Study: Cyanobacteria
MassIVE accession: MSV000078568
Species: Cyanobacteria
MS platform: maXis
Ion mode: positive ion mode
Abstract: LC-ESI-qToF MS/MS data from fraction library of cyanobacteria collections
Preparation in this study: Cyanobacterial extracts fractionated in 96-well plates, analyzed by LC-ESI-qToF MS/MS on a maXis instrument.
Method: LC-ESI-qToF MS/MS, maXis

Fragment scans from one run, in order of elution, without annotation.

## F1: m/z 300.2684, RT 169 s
mzs = [134.9690, 136.0835, 149.0583, 158.1172, 171.1231, 205.0278, 215.9553, 225.0712, 227.1752, 239.2378, 240.9896, 243.1231, 243.1759, 255.1449, 256.9284, 257.2368, 257.9806, 261.1214];
intensities = [36, 36, 35, 39, 44, 42, 35, 32, 46, 39, 100, 35, 36, 33, 35, 49, 71, 36];

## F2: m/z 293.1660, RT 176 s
mzs = [79.0987, 158.9643, 160.1320, 161.1081, 169.9587, 177.0659, 186.1030, 194.9521, 199.1513, 234.0664, 234.0980, 241.9669, 247.0742, 248.1162, 277.1444, 291.1205, 291.1512, 291.1935];
intensities = [34, 53, 84, 48, 35, 36, 36, 33, 39, 36, 41, 34, 46, 71, 94, 81, 93, 100];

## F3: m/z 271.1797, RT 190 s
mzs = [113.0585, 144.9175, 170.0936, 181.1652, 191.0478, 201.0008, 206.1979, 211.1475, 212.0579, 228.1782, 230.8074, 236.2272, 239.1238, 252.1429, 254.1919, 267.9907, 269.1617, 269.2119];
intensities = [45, 70, 47, 51, 46, 48, 52, 54, 68, 100, 58, 53, 60, 48, 51, 45, 61, 96];

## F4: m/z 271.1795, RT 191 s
mzs = [135.0176, 152.9470, 154.0345, 155.1109, 171.0789, 171.9756, 172.1031, 185.0517, 200.1442, 213.0998, 216.1703, 226.1720, 226.9563, 229.1836, 237.2533, 243.1946, 251.2022, 269.2093];
intensities = [57, 52, 55, 54, 47, 53, 53, 52, 100, 60, 59, 60, 60, 48, 52, 59, 51, 51];

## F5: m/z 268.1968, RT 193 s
mzs = [109.0503, 119.0856, 133.1001, 138.0968, 155.1107, 174.1696, 181.1357, 182.0852, 192.9036, 203.1040, 207.0990, 210.1232, 227.0280, 238.1674, 247.1052, 251.1514, 251.2033, 266.1898];
intensities = [24, 27, 26, 29, 26, 37, 32, 24, 30, 28, 25, 24, 25, 29, 25, 26, 29, 100];

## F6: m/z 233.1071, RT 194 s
mzs = [134.9803, 135.0797, 143.9796, 159.1600, 163.0832, 163.1518, 164.9823, 169.1135, 170.1971, 183.1555, 196.9018, 198.9655, 207.0673, 213.1168, 213.9806, 219.1207, 231.1720, 231.2487];
intensities = [85, 87, 83, 92, 83, 90, 87, 93, 90, 78, 90, 100, 98, 87, 82, 83, 100, 82];

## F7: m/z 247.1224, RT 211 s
mzs = [101.0109, 116.9643, 119.9472, 137.0905, 166.9680, 175.1085, 179.1081, 182.0582, 185.0947, 201.0063, 202.0602, 203.1384, 207.1390, 209.0426, 211.0849, 229.9522, 236.1138, 245.0777];
intensities = [39, 43, 48, 43, 47, 47, 41, 55, 50, 41, 46, 45, 48, 42, 42, 43, 41, 100];

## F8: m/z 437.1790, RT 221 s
mzs = [237.1060, 303.1245, 305.1412, 309.1295, 311.8953, 322.6510, 349.1628, 367.0473, 369.9204, 395.1817, 401.2386, 414.2112, 415.1962, 417.2346, 417.2793, 419.2403, 435.2360, 435.2785];
intensities = [36, 49, 43, 35, 40, 37, 88, 39, 37, 39, 39, 46, 43, 38, 36, 100, 54, 58];

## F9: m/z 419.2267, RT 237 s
mzs = [134.0640, 177.0914, 178.0958, 196.1125, 224.9158, 247.1291, 262.9900, 278.1491, 300.2930, 321.9398, 331.1508, 332.1571, 341.9950, 357.2393, 357.8593, 388.8881, 399.8403, 417.2239];
intensities = [10, 14, 24, 10, 10, 37, 11, 11, 10, 12, 100, 30, 10, 11, 10, 10, 11, 47];

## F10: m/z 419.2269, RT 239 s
mzs = [178.0955, 195.0983, 226.9499, 237.1946, 240.8718, 248.1292, 249.1083, 249.1398, 321.1579, 331.1523, 332.1558, 339.9513, 341.1707, 346.1296, 357.2322, 368.8642, 370.2684, 417.2210];
intensities = [33, 19, 11, 13, 11, 23, 13, 11, 13, 100, 49, 12, 12, 16, 17, 14, 12, 37];

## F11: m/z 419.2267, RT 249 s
mzs = [178.0964, 179.1061, 210.1210, 227.0467, 247.1283, 248.1331, 287.1591, 291.1215, 325.8954, 327.9359, 331.1498, 333.1684, 340.0406, 388.3870, 401.2292, 403.2449, 417.1957, 417.2270];
intensities = [50, 35, 31, 41, 97, 43, 38, 62, 34, 32, 100, 45, 44, 38, 39, 47, 48, 35];

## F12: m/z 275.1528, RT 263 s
mzs = [131.0698, 162.9785, 170.0130, 170.0571, 185.1327, 192.8898, 204.0939, 226.9920, 227.1107, 234.1484, 234.9499, 235.1317, 236.1292, 245.1482, 255.0848, 273.1074, 273.1490, 273.2455];
intensities = [22, 26, 22, 28, 22, 22, 26, 27, 24, 22, 22, 100, 39, 27, 23, 23, 84, 23];

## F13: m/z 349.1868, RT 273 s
mzs = [94.9011, 144.0944, 162.9791, 199.2269, 204.1508, 207.1362, 239.1482, 260.8575, 273.1370, 275.1307, 278.0435, 290.8829, 295.1347, 301.2036, 320.8977, 330.8571, 347.2135, 347.2637];
intensities = [38, 35, 51, 35, 38, 40, 37, 44, 40, 38, 37, 37, 40, 36, 42, 39, 38, 100];

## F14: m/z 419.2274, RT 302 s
mzs = [147.0400, 179.0750, 207.0943, 247.1281, 277.1911, 285.1405, 287.1594, 291.1173, 300.9276, 301.1379, 331.1481, 332.1578, 357.4252, 358.0124, 377.0086, 401.2303, 403.2437, 417.2229];
intensities = [55, 58, 65, 98, 42, 40, 56, 55, 47, 59, 57, 47, 41, 54, 42, 100, 53, 74];

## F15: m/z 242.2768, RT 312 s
mzs = [73.9953, 113.0668, 116.9320, 121.0986, 135.9393, 142.1702, 143.0949, 150.0510, 162.0604, 162.9757, 178.0415, 180.9804, 196.9828, 199.0076, 200.9441, 205.2016, 225.1244, 233.1047];
intensities = [81, 70, 59, 71, 60, 63, 85, 69, 60, 100, 73, 74, 67, 63, 85, 67, 77, 78];

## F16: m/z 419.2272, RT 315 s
mzs = [147.0428, 148.0441, 218.1299, 232.1440, 247.1316, 273.1494, 275.1279, 276.1283, 291.1215, 291.1585, 301.1418, 302.1487, 319.1481, 331.1534, 332.1563, 401.2333, 402.2236, 417.2133];
intensities = [70, 9, 17, 11, 39, 9, 100, 26, 13, 10, 65, 29, 13, 45, 13, 15, 10, 10];

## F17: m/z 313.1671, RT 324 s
mzs = [107.9682, 141.9642, 146.0989, 151.0405, 160.8949, 163.0822, 168.9638, 181.0984, 184.0702, 193.9779, 200.0962, 207.8992, 215.9246, 245.1415, 245.9618, 294.9540, 311.1691, 311.2646];
intensities = [83, 66, 69, 63, 69, 80, 71, 67, 79, 63, 100, 70, 76, 93, 79, 64, 69, 74];

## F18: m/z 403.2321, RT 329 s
mzs = [129.0735, 203.1082, 220.0764, 229.0777, 229.9098, 231.1428, 271.1683, 274.1541, 275.1602, 315.1640, 316.1624, 318.8755, 323.9245, 338.8548, 359.0186, 372.9655, 384.1685, 401.2316];
intensities = [31, 31, 25, 29, 25, 38, 32, 48, 27, 37, 28, 26, 30, 29, 26, 32, 27, 100];

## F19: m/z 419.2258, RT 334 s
mzs = [191.1066, 207.1001, 233.1127, 235.0928, 236.1027, 245.1148, 247.1324, 273.1521, 275.1247, 277.1449, 291.1217, 292.1222, 301.1467, 303.1506, 331.1557, 401.2310, 417.2144, 417.2458];
intensities = [25, 35, 24, 100, 34, 20, 90, 20, 21, 31, 74, 23, 21, 23, 35, 25, 30, 37];

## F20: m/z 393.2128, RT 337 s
mzs = [139.0352, 178.0998, 192.0721, 213.0992, 217.1211, 231.1327, 245.1541, 249.1451, 250.1490, 273.1451, 289.1772, 290.1786, 291.1800, 305.1371, 358.2420, 361.1984, 362.2000, 375.2057];
intensities = [27, 23, 19, 17, 44, 16, 16, 68, 19, 21, 83, 30, 16, 40, 16, 100, 24, 15];

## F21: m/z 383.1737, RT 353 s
mzs = [118.0651, 130.0770, 134.0673, 137.0949, 173.1358, 223.1216, 224.1249, 248.9163, 253.0944, 272.1866, 277.9600, 284.2334, 285.1838, 293.9113, 317.2175, 317.2435, 344.2542, 354.0648];
intensities = [73, 31, 30, 24, 25, 100, 35, 34, 25, 25, 26, 28, 24, 26, 34, 29, 30, 25];

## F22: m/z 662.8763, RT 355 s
mzs = [226.9346, 230.9125, 246.9198, 300.3303, 306.9928, 351.2133, 362.9155, 363.9130, 364.7469, 364.9122, 371.7477, 380.9235, 381.9322, 385.2378, 390.9506, 406.3088, 610.1061, 614.8200];
intensities = [9, 9, 19, 10, 9, 9, 100, 23, 9, 40, 8, 17, 13, 9, 9, 9, 8, 9];

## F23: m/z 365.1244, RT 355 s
mzs = [76.0538, 119.0856, 149.0569, 157.1001, 169.0943, 227.9496, 253.1488, 255.1722, 257.1929, 266.1840, 281.1938, 299.1911, 309.8701, 322.9771, 327.2302, 329.2503, 362.9128, 363.2390];
intensities = [28, 28, 29, 33, 29, 29, 28, 40, 31, 28, 29, 57, 28, 42, 49, 41, 36, 100];

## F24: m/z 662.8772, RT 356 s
mzs = [228.9097, 246.9178, 284.0361, 332.3867, 361.7583, 362.9146, 363.8586, 363.9153, 364.9113, 364.9642, 365.1306, 365.9116, 375.0714, 380.9229, 381.9236, 382.9216, 533.7950, 587.7940];
intensities = [16, 5, 4, 4, 4, 100, 4, 13, 38, 7, 5, 13, 4, 18, 5, 12, 5, 8];

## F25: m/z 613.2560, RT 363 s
mzs = [235.1298, 245.0840, 251.1037, 275.9001, 276.0092, 299.1588, 301.1392, 302.1429, 303.1516, 335.0441, 335.1244, 336.0613, 336.1265, 337.1334, 354.1738, 489.3591, 505.3289, 530.8094];
intensities = [6, 7, 5, 5, 9, 6, 34, 9, 6, 7, 100, 6, 46, 10, 7, 9, 9, 6];

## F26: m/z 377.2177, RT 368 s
mzs = [119.0867, 124.0492, 147.1204, 151.1130, 165.0744, 166.0988, 170.1054, 177.0947, 215.1060, 215.1439, 297.1888, 299.1956, 301.1408, 302.1452, 303.1462, 315.2022, 337.1826, 375.2552];
intensities = [7, 7, 8, 7, 7, 8, 7, 7, 7, 9, 7, 11, 100, 18, 8, 10, 9, 17];

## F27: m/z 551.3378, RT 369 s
mzs = [81.1170, 193.0502, 233.0443, 245.0166, 270.3188, 271.2097, 273.1493, 292.1166, 295.0733, 301.1371, 302.1367, 307.0109, 332.2997, 424.6705, 465.5122, 497.9922, 503.8633, 533.4228];
intensities = [34, 36, 48, 40, 40, 36, 96, 42, 34, 100, 49, 39, 38, 38, 42, 37, 37, 35];

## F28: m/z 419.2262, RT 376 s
mzs = [138.0666, 178.0980, 219.0993, 221.1156, 233.1168, 247.1298, 248.1323, 249.1400, 275.1645, 287.1608, 291.1203, 315.1541, 331.1530, 333.1658, 334.1722, 385.2345, 387.2534, 402.2307];
intensities = [29, 43, 34, 93, 62, 100, 33, 28, 42, 30, 97, 29, 67, 96, 35, 46, 35, 29];

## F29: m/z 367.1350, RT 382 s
mzs = [156.0842, 180.0874, 181.0910, 184.0919, 184.1142, 197.1080, 207.1338, 250.9721, 275.0879, 276.0917, 277.0947, 278.8678, 282.9096, 319.2355, 327.1898, 348.2294, 365.1284, 365.1917];
intensities = [14, 16, 15, 16, 14, 72, 14, 15, 18, 100, 27, 15, 16, 16, 14, 16, 22, 16];

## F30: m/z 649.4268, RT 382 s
mzs = [181.0476, 301.1397, 302.1422, 319.1528, 335.1290, 343.1670, 348.9206, 353.8566, 370.2123, 370.2654, 371.2174, 388.2217, 408.2262, 419.2499, 500.8039, 519.8038, 527.8301, 570.7610];
intensities = [10, 100, 17, 9, 9, 9, 8, 9, 32, 9, 8, 9, 9, 14, 8, 9, 9, 10];

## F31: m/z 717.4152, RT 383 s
mzs = [140.0920, 203.0801, 305.2592, 369.2314, 370.2138, 371.2166, 372.2210, 375.2487, 388.2216, 419.1822, 424.2562, 454.8637, 461.0183, 559.3109, 609.8074, 650.5629, 661.2571, 715.4982];
intensities = [3, 3, 3, 3, 100, 35, 8, 15, 5, 5, 3, 4, 4, 4, 3, 4, 3, 4];

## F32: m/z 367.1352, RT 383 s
mzs = [180.0782, 181.0866, 182.0843, 184.0267, 195.0906, 196.0981, 197.1066, 202.1367, 205.0362, 213.1112, 269.0636, 275.0800, 276.0919, 286.1567, 288.1530, 312.7251, 328.1656, 343.3618];
intensities = [17, 33, 32, 14, 20, 29, 43, 14, 13, 13, 14, 24, 100, 21, 14, 14, 13, 16];

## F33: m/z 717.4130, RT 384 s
mzs = [191.8876, 241.9325, 262.2222, 275.1339, 305.9097, 310.9080, 320.1672, 329.8080, 341.2149, 370.2150, 370.2876, 371.2133, 375.1060, 385.2618, 393.2252, 403.2740, 420.2376, 619.6421];
intensities = [7, 7, 7, 7, 8, 7, 8, 7, 7, 100, 9, 18, 8, 8, 8, 7, 7, 7];

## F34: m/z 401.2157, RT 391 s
mzs = [101.0129, 149.0993, 180.9855, 219.0987, 220.0557, 229.1170, 234.1178, 273.1113, 306.1461, 315.1546, 316.1644, 321.1834, 323.1947, 324.2003, 380.9078, 383.2171, 385.2286, 399.2019];
intensities = [29, 27, 30, 83, 29, 37, 26, 100, 29, 80, 35, 35, 86, 29, 35, 35, 40, 32];

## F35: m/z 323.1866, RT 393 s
mzs = [73.9253, 135.0568, 164.0813, 171.0293, 198.1392, 219.0651, 247.0897, 259.9565, 267.1703, 271.1704, 275.2762, 278.8675, 279.0603, 284.1000, 301.1076, 309.0930, 321.1858, 321.2392];
intensities = [42, 42, 52, 47, 46, 47, 44, 43, 47, 49, 48, 47, 46, 52, 44, 46, 64, 100];

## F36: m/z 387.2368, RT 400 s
mzs = [162.1320, 173.1315, 186.9984, 188.0231, 226.1777, 243.8658, 285.2256, 300.8873, 308.2090, 324.7107, 330.2936, 334.4156, 342.2558, 343.2227, 345.1805, 368.2044, 385.2356, 385.2926];
intensities = [13, 19, 14, 11, 11, 12, 12, 13, 11, 13, 13, 15, 16, 14, 12, 12, 77, 100];

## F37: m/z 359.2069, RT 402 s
mzs = [146.9976, 181.9431, 207.0993, 217.1181, 220.9961, 227.1460, 231.1409, 271.1655, 272.1749, 285.1815, 287.1696, 295.1010, 301.1754, 302.1794, 313.1784, 314.1847, 341.2065, 342.2130];
intensities = [8, 8, 12, 11, 8, 8, 15, 11, 11, 10, 8, 9, 12, 9, 100, 27, 14, 9];

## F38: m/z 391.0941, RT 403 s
mzs = [121.9216, 149.0211, 150.0245, 154.8011, 181.0850, 206.2094, 223.0631, 227.0915, 232.9320, 233.1198, 267.1151, 287.6842, 289.1850, 295.1590, 328.2452, 351.1916, 388.2514, 389.2668];
intensities = [9, 19, 9, 10, 20, 11, 9, 23, 10, 16, 9, 11, 9, 9, 11, 15, 10, 100];

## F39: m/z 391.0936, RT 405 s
mzs = [95.0854, 135.1261, 149.0221, 181.0826, 187.1476, 192.1119, 224.1820, 261.0761, 329.1037, 341.0202, 367.7338, 370.1729, 378.0957, 380.8446, 388.2517, 389.1764, 389.2029, 389.2641];
intensities = [11, 14, 20, 30, 12, 12, 14, 13, 12, 15, 12, 13, 15, 12, 44, 16, 12, 100];

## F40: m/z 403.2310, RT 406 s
mzs = [179.0680, 197.9758, 207.0975, 229.1198, 247.1308, 259.1291, 260.1334, 271.1695, 273.1481, 275.1257, 277.1371, 291.1536, 292.1559, 315.1553, 317.1692, 323.1958, 325.2115, 401.2297];
intensities = [30, 19, 21, 19, 34, 47, 24, 34, 55, 26, 28, 66, 21, 17, 61, 27, 18, 100];

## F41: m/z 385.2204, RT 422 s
mzs = [99.0621, 119.9973, 129.0509, 163.1137, 202.1337, 245.0008, 255.1667, 255.9112, 285.1675, 295.1654, 309.2011, 313.2637, 336.9342, 339.1848, 364.1888, 367.1727, 383.2212, 383.2641];
intensities = [63, 58, 58, 62, 71, 71, 56, 59, 56, 56, 91, 60, 58, 71, 58, 65, 100, 64];

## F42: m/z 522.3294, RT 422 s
mzs = [106.0717, 108.0797, 131.0870, 173.1341, 174.1361, 175.9576, 185.1353, 186.1368, 198.9572, 213.1633, 223.1251, 235.1300, 240.1491, 255.2144, 300.2269, 301.2395, 395.0704, 446.7877];
intensities = [11, 11, 23, 100, 20, 11, 11, 25, 11, 11, 22, 11, 37, 11, 11, 18, 11, 11];

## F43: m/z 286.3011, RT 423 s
mzs = [109.1045, 131.0872, 157.0836, 159.1224, 160.9908, 165.9760, 214.1296, 216.0912, 223.9410, 230.0039, 231.1161, 244.1204, 246.0991, 246.1397, 269.3036, 270.1064, 284.1975, 284.3315];
intensities = [53, 60, 82, 65, 52, 47, 56, 56, 57, 62, 48, 46, 54, 69, 53, 47, 47, 100];

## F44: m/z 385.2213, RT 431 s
mzs = [177.0876, 181.0851, 207.0936, 217.1237, 257.1508, 258.1600, 298.1902, 310.1931, 327.1918, 338.1854, 339.1945, 340.1978, 341.1981, 343.1607, 367.2241, 368.2319, 382.3459, 383.2184];
intensities = [8, 9, 8, 10, 23, 8, 21, 7, 11, 9, 100, 41, 7, 7, 31, 10, 10, 22];

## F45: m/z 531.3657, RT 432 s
mzs = [158.9540, 173.0785, 221.1078, 247.1364, 271.1668, 295.9353, 309.1926, 351.0645, 371.2495, 387.2410, 393.6673, 400.2619, 418.2022, 451.2368, 472.5248, 484.0815, 489.2813, 529.3210];
intensities = [66, 81, 67, 73, 63, 70, 60, 67, 64, 67, 63, 81, 63, 63, 62, 66, 67, 100];

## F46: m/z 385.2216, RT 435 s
mzs = [96.9814, 116.9344, 178.0961, 181.0858, 217.1206, 218.1213, 221.1218, 223.1239, 257.1536, 258.1597, 259.1643, 275.1646, 287.1606, 299.1608, 300.1655, 301.1722, 339.1947, 367.2210];
intensities = [14, 14, 19, 17, 50, 16, 18, 16, 30, 100, 25, 21, 20, 34, 19, 18, 34, 24];

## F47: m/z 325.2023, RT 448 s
mzs = [95.0876, 123.0811, 149.1118, 168.9303, 169.0984, 191.0452, 209.0459, 258.1455, 260.1159, 263.1335, 278.1536, 285.2876, 290.1948, 305.7085, 313.2327, 315.2120, 323.2022, 323.2379];
intensities = [42, 36, 46, 39, 43, 40, 35, 38, 36, 40, 41, 56, 40, 39, 38, 38, 38, 100];

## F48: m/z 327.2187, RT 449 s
mzs = [139.1143, 152.0061, 162.9468, 217.0614, 227.2779, 249.1629, 250.9330, 251.1335, 264.9150, 276.9042, 283.2076, 284.1983, 303.1428, 309.1466, 315.1809, 325.1449, 325.1682, 325.2159];
intensities = [11, 11, 11, 12, 12, 12, 11, 11, 13, 11, 19, 15, 12, 11, 12, 12, 20, 100];

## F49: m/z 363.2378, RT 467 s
mzs = [193.0848, 201.1275, 231.1358, 233.1155, 233.1516, 234.1599, 235.1617, 245.1544, 247.1660, 251.1647, 263.1649, 275.1611, 276.1658, 277.2201, 325.2147, 345.2350, 346.2441, 347.2594];
intensities = [5, 8, 5, 6, 7, 57, 9, 8, 7, 6, 9, 100, 13, 8, 7, 12, 10, 5];

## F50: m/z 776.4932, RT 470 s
mzs = [177.0863, 217.1204, 218.1276, 219.1314, 235.1292, 247.1291, 258.1561, 299.1613, 369.2386, 385.2333, 387.2496, 388.2532, 389.2554, 390.2771, 391.2799, 411.2491, 412.2579, 413.2650];
intensities = [2, 2, 6, 3, 4, 5, 3, 14, 4, 2, 100, 24, 4, 3, 2, 3, 7, 3];

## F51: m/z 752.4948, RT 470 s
mzs = [177.0896, 218.1286, 219.1316, 235.1293, 247.1292, 258.1605, 275.1631, 299.1595, 345.2420, 363.2487, 364.2513, 369.2376, 370.2420, 387.2497, 388.2538, 389.2528, 390.2762, 412.2547];
intensities = [5, 18, 6, 14, 5, 4, 4, 8, 4, 35, 9, 16, 6, 100, 28, 4, 4, 6];

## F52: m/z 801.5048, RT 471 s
mzs = [205.0807, 371.2523, 411.2487, 412.2601, 413.2632, 414.2656, 430.2711, 431.2729];
intensities = [2, 1, 8, 100, 28, 4, 3, 1];

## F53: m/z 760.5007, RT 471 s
mzs = [299.1756, 367.2344, 367.2673, 369.2355, 370.2416, 371.2550, 372.2586, 373.2593, 375.2437, 381.1815, 387.2446, 388.2529, 399.2119, 409.2384, 411.2524, 412.2588, 413.2623, 457.7939];
intensities = [2, 4, 2, 12, 8, 100, 24, 3, 2, 2, 3, 2, 3, 2, 2, 14, 2, 2];

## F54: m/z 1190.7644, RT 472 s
mzs = [412.2604, 413.2632, 414.2658, 415.2702, 430.2694, 431.2742, 799.5157, 801.5295, 802.5343, 803.5360, 804.5385];
intensities = [100, 29, 7, 1, 4, 2, 2, 40, 24, 6, 2];

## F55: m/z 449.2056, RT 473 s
mzs = [134.0038, 173.0993, 195.0405, 199.0400, 202.0967, 211.0615, 217.1599, 251.0500, 257.0648, 259.0856, 261.1432, 275.1666, 375.8421, 403.3294, 410.2432, 412.2594, 424.7230, 430.2676];
intensities = [6, 6, 6, 8, 6, 5, 6, 6, 7, 6, 6, 6, 6, 7, 8, 100, 6, 16];

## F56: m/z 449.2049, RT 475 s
mzs = [117.0700, 153.0184, 177.0238, 179.0338, 187.0279, 195.0346, 213.0415, 217.0666, 233.0869, 241.0730, 259.1216, 269.0708, 270.0722, 287.0798, 338.1597, 357.1691, 412.2620, 430.2682];
intensities = [7, 8, 9, 6, 7, 11, 11, 7, 7, 17, 7, 10, 11, 13, 8, 9, 100, 8];

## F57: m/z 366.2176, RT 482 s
mzs = [91.0593, 122.0338, 129.0588, 138.0269, 147.1183, 171.0035, 176.1534, 193.1058, 207.1746, 217.1622, 257.1551, 274.2315, 275.1345, 283.2076, 285.1648, 299.1740, 301.2161, 316.1632];
intensities = [100, 88, 79, 89, 92, 68, 83, 82, 71, 72, 74, 74, 75, 71, 76, 69, 90, 81];

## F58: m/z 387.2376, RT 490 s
mzs = [167.0667, 178.0958, 179.0683, 218.1284, 219.0992, 220.1046, 220.1455, 255.1699, 257.1566, 258.1593, 259.1287, 260.1749, 299.1623, 301.1794, 302.1804, 369.2391, 371.2583, 372.2631];
intensities = [11, 11, 47, 16, 84, 15, 13, 12, 12, 12, 34, 63, 11, 100, 10, 28, 13, 12];

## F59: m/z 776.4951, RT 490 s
mzs = [179.0707, 219.0976, 229.1658, 259.1323, 260.1783, 301.1780, 369.2404, 371.2563, 387.2502, 389.2635, 390.2706, 411.2548, 412.2595, 413.2016, 413.2650, 414.2784, 427.2498, 428.2577];
intensities = [19, 13, 14, 14, 23, 21, 14, 17, 65, 100, 25, 12, 21, 17, 24, 52, 21, 16];

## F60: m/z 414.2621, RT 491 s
mzs = [150.0975, 253.1867, 259.1596, 266.1462, 273.0309, 274.0337, 284.1658, 301.1837, 312.8904, 325.1852, 326.1850, 330.2346, 335.2120, 369.2427, 396.2621, 397.0434, 411.1948, 412.2582];
intensities = [24, 22, 22, 24, 53, 40, 25, 35, 25, 22, 24, 27, 23, 27, 22, 27, 23, 100];

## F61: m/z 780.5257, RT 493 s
mzs = [187.8888, 220.1383, 223.1341, 233.1527, 273.0307, 301.1721, 371.2563, 373.2719, 387.2468, 389.2641, 390.2687, 412.2599, 413.1813, 414.0609, 414.1907, 414.2763, 415.2785, 416.2806];
intensities = [2, 3, 2, 1, 2, 2, 2, 2, 5, 12, 4, 2, 2, 2, 2, 100, 30, 8];

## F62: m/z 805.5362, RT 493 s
mzs = [208.0854, 283.1746, 302.8920, 337.9616, 346.1555, 351.2436, 371.2564, 391.2735, 413.1855, 413.2623, 414.2756, 415.2802, 415.9696, 416.2801, 437.2430, 439.8647, 442.8125, 526.1703];
intensities = [2, 2, 2, 2, 2, 2, 5, 2, 3, 3, 100, 31, 2, 11, 2, 2, 2, 2];

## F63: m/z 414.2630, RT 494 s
mzs = [140.9204, 176.8146, 199.9191, 208.8763, 245.1199, 257.2031, 264.7914, 273.0294, 274.0332, 275.0311, 278.7449, 284.1877, 285.8544, 301.2117, 333.0082, 356.7380, 371.2580, 412.2607];
intensities = [9, 8, 8, 8, 9, 8, 9, 100, 20, 12, 8, 9, 8, 8, 9, 9, 10, 53];

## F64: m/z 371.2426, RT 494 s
mzs = [105.0720, 163.1148, 165.0262, 174.1385, 187.1343, 191.1554, 202.1682, 209.1151, 218.0088, 238.9149, 270.1950, 276.1928, 304.2418, 305.1729, 316.8185, 353.1532, 369.2413, 369.3776];
intensities = [10, 11, 8, 10, 8, 10, 8, 8, 9, 8, 10, 10, 12, 9, 8, 9, 100, 8];

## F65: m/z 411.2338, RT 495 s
mzs = [152.0549, 183.0349, 197.0784, 205.1906, 211.0537, 231.2010, 251.0466, 273.0278, 283.1485, 291.0431, 298.1555, 310.7263, 316.8858, 317.1964, 327.0795, 376.8011, 395.1981, 409.2202];
intensities = [15, 14, 14, 14, 19, 15, 31, 100, 14, 25, 17, 17, 24, 14, 14, 17, 15, 15];

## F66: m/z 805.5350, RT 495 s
mzs = [273.0389, 299.1599, 303.1596, 381.2922, 387.2812, 389.2675, 413.1846, 413.2585, 413.3819, 414.1930, 414.2764, 415.2811, 415.3387, 416.2881, 417.2610, 432.1980, 745.3254, 759.4048];
intensities = [18, 5, 5, 5, 5, 7, 17, 8, 5, 7, 100, 44, 5, 10, 6, 5, 6, 5];

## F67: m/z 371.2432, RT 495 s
mzs = [45.0008, 158.9645, 175.1064, 185.9600, 194.0779, 216.1208, 222.1221, 239.1796, 247.1778, 251.1993, 300.6870, 328.1591, 332.2642, 342.6734, 353.2805, 356.1106, 368.2272, 369.2418];
intensities = [6, 5, 8, 5, 6, 5, 6, 5, 5, 5, 6, 5, 7, 6, 5, 6, 5, 100];

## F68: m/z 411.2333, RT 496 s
mzs = [107.0830, 109.1005, 123.1159, 216.8910, 227.9622, 273.0279, 273.1459, 299.2047, 312.1173, 321.3195, 325.1913, 351.7969, 356.3924, 361.2559, 390.2246, 393.2879, 409.0191, 409.2198];
intensities = [14, 12, 12, 12, 15, 100, 22, 11, 11, 12, 14, 16, 12, 11, 14, 17, 12, 22];

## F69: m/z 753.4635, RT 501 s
mzs = [123.0381, 193.1199, 261.1457, 263.1641, 299.1568, 361.2337, 365.2680, 369.2397, 387.2426, 389.2666, 412.2622, 413.1847, 414.1886, 414.2760, 415.2791, 416.2914, 571.1519, 753.4714];
intensities = [7, 7, 10, 12, 7, 9, 45, 11, 9, 9, 8, 31, 8, 100, 32, 7, 8, 9];

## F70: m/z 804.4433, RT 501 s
mzs = [204.1075, 226.9523, 254.7577, 273.0269, 371.2777, 413.1056, 413.1850, 413.2639, 414.1910, 414.2771, 415.1601, 415.1916, 415.2804, 415.3544, 416.2798, 417.2602, 431.1893, 754.5209];
intensities = [1, 2, 1, 6, 1, 2, 19, 7, 6, 100, 1, 1, 26, 1, 4, 1, 2, 1];

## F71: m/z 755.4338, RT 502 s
mzs = [226.9537, 258.1522, 263.1631, 273.0296, 273.1740, 365.2681, 366.2740, 369.2388, 370.2420, 371.2543, 375.2846, 389.2652, 390.2816, 413.1824, 413.2670, 414.2774, 415.2805, 676.7752];
intensities = [9, 8, 9, 12, 8, 72, 17, 41, 14, 25, 9, 15, 12, 23, 10, 100, 41, 8];

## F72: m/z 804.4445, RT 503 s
mzs = [234.8379, 245.1174, 273.0360, 351.7934, 373.2746, 412.2564, 413.1839, 413.2654, 414.1231, 414.1873, 414.2778, 415.2794, 416.2845, 417.2274, 435.2159, 453.1645, 453.2662, 695.7379];
intensities = [3, 5, 4, 2, 3, 3, 12, 5, 3, 2, 100, 25, 5, 3, 3, 3, 3, 3];

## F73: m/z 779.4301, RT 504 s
mzs = [219.1128, 221.1155, 226.9537, 232.1464, 273.1872, 315.1947, 365.2696, 370.2429, 387.2510, 389.2683, 390.2687, 390.3231, 413.1924, 414.1888, 414.2770, 415.2797, 416.2787, 428.2480];
intensities = [12, 16, 13, 9, 9, 9, 9, 9, 23, 32, 10, 9, 23, 13, 100, 35, 17, 9];

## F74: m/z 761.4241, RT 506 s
mzs = [184.8889, 288.9205, 365.2453, 366.2705, 367.2641, 369.2356, 370.2415, 371.2537, 372.2568, 373.2712, 375.1829, 399.1993, 399.2788, 410.2987, 413.1924, 414.2742, 415.2815, 416.2750];
intensities = [5, 10, 5, 5, 5, 25, 9, 100, 23, 7, 5, 9, 6, 5, 6, 42, 16, 5];
